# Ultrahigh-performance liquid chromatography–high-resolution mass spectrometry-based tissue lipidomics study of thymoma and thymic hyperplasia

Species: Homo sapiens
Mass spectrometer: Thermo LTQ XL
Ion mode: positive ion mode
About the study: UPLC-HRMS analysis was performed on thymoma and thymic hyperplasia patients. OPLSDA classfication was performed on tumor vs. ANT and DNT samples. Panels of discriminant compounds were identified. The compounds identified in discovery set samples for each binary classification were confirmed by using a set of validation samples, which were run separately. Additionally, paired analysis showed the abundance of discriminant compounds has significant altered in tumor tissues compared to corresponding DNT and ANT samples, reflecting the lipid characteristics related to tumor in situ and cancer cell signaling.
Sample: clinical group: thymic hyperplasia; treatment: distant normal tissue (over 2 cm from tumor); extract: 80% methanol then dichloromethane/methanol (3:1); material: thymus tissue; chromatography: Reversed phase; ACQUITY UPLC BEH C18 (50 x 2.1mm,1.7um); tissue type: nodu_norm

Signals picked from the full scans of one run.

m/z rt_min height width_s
384.337 1.30 9.3e3 18
334.310 1.30 8.5e3 12
429.396 1.30 7.6e3 16
504.232 1.30 5.1e3 14
430.310 1.30 4.8e3 16
461.361 1.30 3.7e3 6
551.550 1.30 2.9e3 10
316.309 1.32 4.3e4 12
394.367 1.32 2.2e4 12
678.469 1.32 5.6e3 13
384.371 1.32 5.2e3 10
320.316 1.32 3.8e3 9
158.117 1.32 3.3e3 14
474.312 1.33 1.4e4 6
273.494 1.33 3.9e3 19
186.149 1.33 3.6e3 39
427.470 1.33 3.2e3 7
467.456 1.35 3.4e4 6
356.279 1.35 2.3e4 6
286.253 1.35 1.5e4 7
426.466 1.35 6.5e3 6
429.391 1.35 5.1e3 11
502.344 1.35 4.6e3 6
466.328 1.37 5.6e3 6
409.330 1.37 4.9e3 6
111.055 1.37 4.7e3 9
133.105 1.37 3.8e3 8
272.259 1.37 2.8e3 27
283.278 1.37 2.6e3 6
274.253 1.38 3.1e3 8
500.467 1.38 2.8e3 7
429.420 1.38 2.8e3 12
128.070 1.38 2.6e3 25
579.581 1.40 7.9e3 6
725.519 1.40 3.3e3 14
385.343 1.40 3.2e3 8
747.531 1.40 2.8e3 5
681.498 1.42 3.4e3 8
577.565 1.42 3.0e3 9
343.368 1.43 4.4e3 6
703.505 1.43 3.2e3 12
716.399 1.45 1.2e4 9
457.436 1.45 5.3e3 17
166.086 1.45 4.4e3 64
368.425 1.47 4.3e4 7
744.430 1.47 7.8e3 7
659.479 1.47 6.5e3 5
681.491 1.47 3.9e3 11
102.130 1.47 3.7e3 6
151.096 1.47 3.1e3 11
816.574 1.49 3.9e3 31
324.217 1.49 3.6e3 10
139.050 1.49 2.6e3 14
637.468 1.51 5.5e3 5
328.321 1.51 3.2e3 7
434.323 1.51 2.5e3 21
324.326 1.52 4.4e4 6
790.558 1.52 1.5e4 20
198.261 1.52 7.3e3 12
439.425 1.52 7.0e3 7
789.545 1.52 6.0e3 19
152.071 1.52 5.4e3 6
615.454 1.52 3.9e3 7
382.440 1.54 1.2e4 10
500.465 1.54 3.4e3 7
110.008 1.54 2.9e3 20
659.483 1.54 2.6e3 6
621.629 1.56 9.9e3 6
447.325 1.56 6.2e3 6
401.341 1.58 5.1e3 5
460.320 1.58 4.4e3 10
549.408 1.58 4.0e3 12
306.277 1.58 3.8e3 7
512.393 1.58 3.7e3 8
615.955 1.58 3.1e3 10
176.107 1.58 3.0e3 48
296.259 1.58 2.8e3 21
461.188 1.58 2.7e3 7
301.322 1.59 2.6e4 6
122.096 1.59 2.3e4 292
205.075 1.59 8.2e3 54
426.393 1.59 5.0e3 12
387.268 1.59 3.2e3 10
368.352 1.59 3.0e3 8
615.578 1.59 2.9e3 6
332.292 1.61 1.5e4 6
394.262 1.61 1.0e4 13
198.256 1.61 8.1e3 32
368.247 1.61 6.7e3 10
641.593 1.61 3.1e3 5
556.170 1.61 2.9e3 6
144.081 1.61 2.9e3 25
172.076 1.61 2.6e3 19
432.241 1.61 2.6e3 6
340.394 1.63 2.5e4 6
647.644 1.63 2.3e4 17
547.457 1.63 5.8e3 7
638.336 1.63 3.9e3 6
571.428 1.63 3.0e3 10
560.258 1.63 3.0e3 14
286.238 1.63 2.8e3 17
472.393 1.63 2.8e3 14
473.340 1.63 2.6e3 5
666.368 1.63 2.6e3 14
500.387 1.63 2.6e3 10
788.542 1.65 1.4e4 18
486.336 1.65 5.6e3 16
429.415 1.65 4.8e3 19
966.172 1.65 2.6e3 14
392.287 1.66 3.4e4 22
413.265 1.66 6.6e3 29
100.112 1.66 6.6e3 31
200.129 1.66 6.1e3 5
354.409 1.66 3.0e3 10
456.368 1.68 8.5e3 9
237.112 1.68 4.8e3 11
172.153 1.68 4.7e3 35
338.335 1.68 3.9e3 7
790.571 1.70 2.9e3 7
484.398 1.72 5.3e3 7
262.253 1.72 3.8e3 10
336.326 1.73 3.2e4 8
645.627 1.73 7.3e3 10
549.415 1.73 3.0e3 8
371.315 1.75 4.9e3 9
152.947 1.75 3.0e3 98
200.129 1.77 5.1e3 23
310.318 1.77 4.1e3 11
209.097 1.77 3.8e3 70
814.557 1.77 3.2e3 34
388.341 1.77 2.6e3 7
336.312 1.79 4.5e3 9
505.389 1.79 2.7e3 5
137.107 1.81 2.8e3 11
230.248 1.81 2.6e3 42
355.368 1.82 1.2e4 26
384.336 1.82 5.9e3 29
136.062 1.82 3.2e3 58
479.372 1.82 3.1e3 9
430.416 1.82 2.9e3 9
130.086 1.84 8.3e3 140
158.118 1.84 3.4e3 78
213.018 1.84 3.4e3 10
151.061 1.84 3.0e3 40
368.425 1.86 1.7e4 11
544.417 1.86 4.5e3 11
370.331 1.86 3.2e3 11
518.172 1.88 1.1e4 8
440.408 1.88 3.5e3 13
130.122 1.88 2.6e3 68
396.455 1.91 7.1e3 17
546.520 1.91 3.8e3 9
338.334 1.91 3.1e3 21
407.385 1.93 9.1e3 8
232.050 1.93 3.1e3 104
384.336 1.95 5.5e3 14
338.330 1.95 4.9e3 9
172.064 1.95 4.7e3 12
434.304 1.95 4.0e3 8
178.159 1.95 3.4e3 41
526.394 1.95 2.7e3 44
171.992 1.97 1.0e4 28
117.138 1.97 3.9e3 21
490.344 1.99 4.1e4 7
429.394 1.99 4.8e3 25
187.047 1.99 4.4e3 70
966.189 1.99 2.7e3 13
384.363 1.99 2.7e3 10
429.388 1.99 2.6e3 5
934.640 2.00 1.4e4 9
473.317 2.00 7.5e3 10
962.669 2.00 4.0e3 11
521.116 2.00 3.6e3 11
300.202 2.00 2.9e3 63
267.983 2.02 1.2e4 183
109.076 2.02 9.7e3 165
566.175 2.02 5.5e3 12
145.017 2.02 3.3e3 66
142.026 2.04 2.0e4 144
161.071 2.04 4.9e3 15
431.178 2.04 2.8e3 12
462.429 2.06 3.2e3 11
422.399 2.08 5.1e3 18
702.213 2.08 4.6e3 10
273.494 2.08 2.6e3 9
436.414 2.10 2.0e4 8
134.987 2.10 8.7e3 34
346.906 2.10 3.0e3 41
103.123 2.13 3.9e4 321
231.971 2.13 6.3e3 26
268.076 2.13 3.5e3 45
532.187 2.15 3.6e3 9
504.381 2.17 2.5e3 21
340.357 2.19 2.1e4 12
495.487 2.19 8.9e3 9
259.966 2.19 7.2e3 97
586.466 2.21 3.9e3 8
274.018 2.21 2.9e3 88
200.129 2.22 4.8e3 14
371.399 2.26 1.2e4 9
